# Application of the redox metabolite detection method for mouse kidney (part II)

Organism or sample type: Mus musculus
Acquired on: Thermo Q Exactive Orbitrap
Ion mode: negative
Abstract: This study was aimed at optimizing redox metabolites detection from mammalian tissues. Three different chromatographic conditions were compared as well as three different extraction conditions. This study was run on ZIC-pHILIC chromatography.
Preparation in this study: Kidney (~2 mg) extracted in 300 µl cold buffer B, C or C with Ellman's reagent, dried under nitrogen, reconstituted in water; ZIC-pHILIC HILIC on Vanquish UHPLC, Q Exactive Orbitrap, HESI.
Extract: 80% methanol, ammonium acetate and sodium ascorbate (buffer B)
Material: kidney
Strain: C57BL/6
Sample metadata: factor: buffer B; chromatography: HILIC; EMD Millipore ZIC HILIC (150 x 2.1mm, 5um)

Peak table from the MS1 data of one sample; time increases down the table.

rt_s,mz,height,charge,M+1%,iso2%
545,87.045,2.8e5,-,-,-
545,218.067,1.6e5,-,-,-
545,351.057,1.5e5,-,-,-
545,349.064,1.5e5,-,-,-
545,853.194,1.4e5,-,-,-
545,493.053,1.3e5,-,-,-
545,365.116,9.1e4,-,-,-
545,367.052,8.4e4,-,-,-
545,227.071,8.4e4,-,-,-
545,220.147,7.0e4,-,-,-
545,241.145,6.4e4,-,-,-
545,633.138,5.7e4,-,-,-
545,265.164,5.2e4,-,-,-
545,288.049,4.9e4,-,-,-
547,86.025,4.2e5,-,-,-
547,103.999,2.7e5,-,-,-
547,142.015,2.2e5,-,-,-
547,144.111,1.6e5,-,-,-
547,168.043,1.2e5,-,-,-
547,346.084,1.2e5,-,-,-
547,180.059,7.5e4,-,-,-
547,269.248,7.3e4,-,-,-
547,279.233,7.2e4,-,-,-
547,282.252,5.4e4,-,-,-
548,373.017,4.3e5,-,-,-
548,164.000,4.2e5,-,-,-
548,631.142,2.6e5,1,22,-
548,188.009,2.0e5,-,-,-
548,402.165,1.9e5,-,-,-
548,301.043,1.5e5,-,-,-
548,756.160,1.3e5,-,-,-
548,186.013,1.1e5,-,-,-
548,112.986,1.1e5,-,-,-
548,378.032,9.6e4,-,-,-
548,283.030,9.4e4,-,-,-
548,300.120,8.8e4,-,-,-
548,286.978,8.1e4,-,-,-
548,360.070,8.1e4,-,-,-
548,70.030,7.7e4,-,-,-
548,294.029,7.5e4,-,-,-
548,96.985,7.1e4,-,-,-
548,228.205,4.9e4,-,-,-
548,383.550,4.6e4,-,-,-
550,499.051,4.2e5,1,15,17
550,596.086,1.1e5,-,-,-
550,618.070,1.0e5,-,-,-
550,138.020,9.9e4,-,-,-
550,492.074,8.1e4,-,-,-
550,227.993,7.0e4,-,-,-
550,379.070,5.6e4,-,-,-
550,384.012,4.7e4,-,-,-
551,125.004,4.2e5,-,-,-
551,311.019,3.5e5,1,14,-
551,111.009,1.3e5,-,-,-
551,624.068,1.3e5,-,-,-
551,207.990,1.1e5,-,-,-
551,262.153,9.3e4,-,-,-
551,146.059,8.9e4,-,-,-
551,227.071,8.6e4,-,-,-
551,278.998,6.6e4,-,-,-
551,374.020,6.5e4,-,-,-
551,103.040,5.7e4,-,-,-
551,304.980,5.2e4,-,-,-
553,128.035,3.3e5,-,-,-
553,292.059,1.9e5,-,-,-
553,163.062,1.3e5,-,-,-
553,125.013,7.7e4,-,-,-
553,332.062,6.7e4,-,-,-
553,371.084,6.6e4,-,-,-
553,312.937,5.8e4,-,-,-
553,113.061,5.6e4,-,-,-
553,411.984,5.5e4,-,-,-
554,521.033,1.2e5,1,8,-
554,108.012,4.1e5,-,-,-
554,383.101,8.3e4,-,-,-
554,418.001,7.1e4,-,-,-
554,185.082,6.5e4,-,-,-
554,665.070,6.4e4,-,-,-
554,408.012,6.3e4,-,-,-
554,155.071,6.1e4,-,-,-
554,234.158,5.3e4,-,-,-
554,200.174,5.0e4,-,-,-
554,220.147,4.6e4,-,-,-
556,73.570,2.7e5,-,-,-
556,374.070,2.4e5,1,22,4
556,73.568,1.9e5,-,-,-
556,273.000,1.3e5,-,-,-
556,912.136,1.2e5,-,-,-
556,123.902,1.1e5,-,-,-
556,170.046,8.6e4,-,-,-
556,325.125,8.6e4,-,-,-
556,135.045,7.3e4,-,-,-
556,305.135,6.3e4,-,-,-
556,313.071,6.2e4,-,-,-
556,235.121,6.0e4,-,-,-
556,270.076,5.7e4,-,-,-
556,646.051,5.5e4,-,-,-
556,255.009,5.0e4,-,-,-
556,269.523,5.0e4,-,-,-
556,543.016,4.8e4,-,-,-
